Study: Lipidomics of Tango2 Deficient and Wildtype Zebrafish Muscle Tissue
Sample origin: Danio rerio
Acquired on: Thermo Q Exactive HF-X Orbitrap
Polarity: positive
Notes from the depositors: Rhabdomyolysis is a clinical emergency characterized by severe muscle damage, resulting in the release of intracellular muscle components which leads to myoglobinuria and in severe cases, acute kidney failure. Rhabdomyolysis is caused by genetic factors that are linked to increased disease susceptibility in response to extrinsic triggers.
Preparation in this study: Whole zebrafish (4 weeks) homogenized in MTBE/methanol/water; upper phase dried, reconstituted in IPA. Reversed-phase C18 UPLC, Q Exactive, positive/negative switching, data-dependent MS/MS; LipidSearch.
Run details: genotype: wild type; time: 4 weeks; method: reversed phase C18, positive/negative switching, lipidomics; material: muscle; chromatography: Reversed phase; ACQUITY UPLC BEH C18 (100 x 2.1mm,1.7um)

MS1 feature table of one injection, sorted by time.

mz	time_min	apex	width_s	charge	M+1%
942.7250	12.37	1.8e6	5	1	91
281.0515	12.37	1.6e6	18	-	-
652.5887	12.37	1.5e6	10	-	-
299.0621	12.37	1.4e6	8	-	-
310.3108	12.40	2.2e7	8	1	22
918.6955	12.40	1.9e7	7	1	59
309.3267	12.40	5.3e6	8	-	-
615.5820	12.40	4.1e6	8	-	-
596.5984	12.40	2.9e6	7	1	53
877.7295	12.40	2.6e6	20	-	-
578.5879	12.40	2.0e6	5	-	-
338.3419	12.40	1.9e6	122	-	-
616.6045	12.42	1.2e7	14	1	45
830.7097	12.42	3.2e6	14	-	-
656.5963	12.42	3.0e6	10	-	-
998.7518	12.42	2.2e6	5	-	-
651.6497	12.42	2.0e6	8	-	-
836.7176	12.42	1.9e6	5	-	-
653.6274	12.42	1.9e6	8	-	-
759.7595	12.42	1.5e6	11	-	-
967.8815	12.44	3.5e7	8	1	75
691.5882	12.44	3.2e7	5	1	46
665.5988	12.44	1.9e7	351	-	-
823.6682	12.44	1.6e7	7	1	59
807.6935	12.44	1.2e7	7	1	48
947.9132	12.44	1.2e7	8	1	60
384.3261	12.44	8.4e6	352	1	30
713.5703	12.44	5.9e6	5	-	-
776.6537	12.44	5.0e6	7	1	45
1025.9352	12.44	4.4e6	8	1	94
934.7584	12.44	3.9e6	22	-	-
949.8693	12.44	3.2e6	8	1	69
727.5678	12.44	3.0e6	5	-	-
806.6909	12.44	2.3e6	15	-	-
1069.0043	12.44	2.0e6	10	-	-
989.8624	12.44	1.6e6	5	-	-
933.7581	12.46	3.8e6	11	-	-
907.7417	12.46	2.8e6	19	-	-
590.5880	12.49	3.5e7	8	1	43
614.6069	12.49	1.3e7	7	1	44
